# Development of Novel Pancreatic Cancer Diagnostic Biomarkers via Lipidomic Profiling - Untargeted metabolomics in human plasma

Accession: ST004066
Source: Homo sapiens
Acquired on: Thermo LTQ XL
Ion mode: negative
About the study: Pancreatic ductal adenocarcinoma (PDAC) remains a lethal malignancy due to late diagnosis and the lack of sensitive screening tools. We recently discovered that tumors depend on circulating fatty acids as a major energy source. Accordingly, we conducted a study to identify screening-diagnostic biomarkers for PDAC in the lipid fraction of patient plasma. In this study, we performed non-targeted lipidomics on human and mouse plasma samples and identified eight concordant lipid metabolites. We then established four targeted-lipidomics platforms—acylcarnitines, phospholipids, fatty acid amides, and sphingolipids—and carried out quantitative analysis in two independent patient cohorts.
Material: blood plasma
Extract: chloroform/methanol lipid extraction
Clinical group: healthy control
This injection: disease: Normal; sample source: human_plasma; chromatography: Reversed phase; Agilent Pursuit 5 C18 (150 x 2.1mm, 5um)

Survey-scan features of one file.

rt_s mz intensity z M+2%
16 205.0 5.1e4 - -
17 89.0 7.6e4 - -
24 91.0 7.2e5 - -
24 157.0 7.3e4 - -
26 173.1 7.4e4 - -
26 163.0 7.4e4 - -
27 89.0 4.9e4 - -
33 157.0 4.8e4 - -
34 97.0 6.0e4 - -
36 91.0 7.9e5 - -
42 173.1 5.1e4 - -
43 89.0 7.8e4 - -
56 91.0 9.2e5 - -
56 163.0 6.7e4 - -
63 160.8 9.5e5 - -
63 162.8 9.2e5 - -
63 197.8 6.1e5 - -
63 195.8 4.6e5 - -
63 199.8 3.0e5 - -
63 164.9 2.9e5 - -
63 154.9 2.4e5 - -
63 156.9 1.6e5 - -
66 150.9 6.7e5 - -
66 152.9 6.4e5 - -
66 208.8 3.5e5 - -
66 270.8 3.5e5 - -
66 266.8 3.4e5 - -
66 154.9 2.1e5 - -
66 215.0 1.6e6 - -
66 268.8 5.5e5 - -
66 217.0 5.2e5 - -
67 210.8 4.3e5 - -
67 278.8 1.8e5 - -
68 94.9 9.9e5 - -
68 92.9 9.5e5 - -
68 269.1 3.2e5 - -
70 179.1 5.6e5 - -
70 218.9 2.4e5 - -
70 209.1 2.3e5 - -
70 220.9 2.0e5 - -
70 225.1 5.3e5 - -
71 103.0 1.5e6 - -
71 105.0 5.4e5 - -
72 170.9 3.7e5 - -
72 228.9 3.4e5 - -
72 230.9 2.1e5 - -
72 296.9 1.9e5 - -
74 238.9 4.8e5 - -
74 113.0 3.5e6 - -
74 181.0 6.4e5 - -
74 306.9 2.5e5 - -
74 269.1 1.6e5 - -
74 240.9 1.6e5 - -
75 157.0 6.3e5 - -
75 249.0 6.3e5 - -
75 129.0 2.7e5 - -
75 316.9 2.4e5 - -
79 89.0 4.8e5 - -
79 147.0 4.9e5 - -
79 149.0 1.5e5 - -
81 92.9 5.2e5 - -
81 103.0 1.8e5 - -
81 167.0 1.2e5 - -
81 187.0 1.1e5 - -
81 94.9 4.7e5 - -
83 152.9 2.3e5 - -
83 150.9 2.2e5 - -
83 210.8 1.3e5 - -
84 129.1 3.0e5 - -
84 164.8 2.1e5 - -
86 271.8 1.2e5 - -
86 160.8 6.5e5 - -
86 162.8 6.2e5 - -
89 197.8 3.9e5 - -
89 195.8 3.1e5 - -
89 199.8 2.0e5 - -
89 269.8 1.1e5 - -
89 154.9 1.1e5 - -
94 255.8 1.8e5 - -
94 257.8 1.7e5 - -
98 219.8 1.3e5 - -
106 410.2 2.0e6 1 -
106 91.0 7.4e5 - -
106 89.0 1.1e5 - -
106 421.3 1.2e6 1 -
106 412.2 6.1e5 1 -
107 374.2 6.3e5 1 -
109 420.2 5.1e6 - -
109 437.2 1.4e5 - -
116 150.9 6.0e4 - -
116 154.9 5.8e4 - -
120 159.0 5.5e4 - -
123 91.0 7.1e5 - -
123 213.0 2.5e5 - -
123 164.9 1.8e5 - -
123 169.0 1.2e5 - -
123 170.9 1.2e5 - -
123 232.9 9.4e4 - -
124 105.0 1.7e5 - -
124 92.9 1.4e5 - -
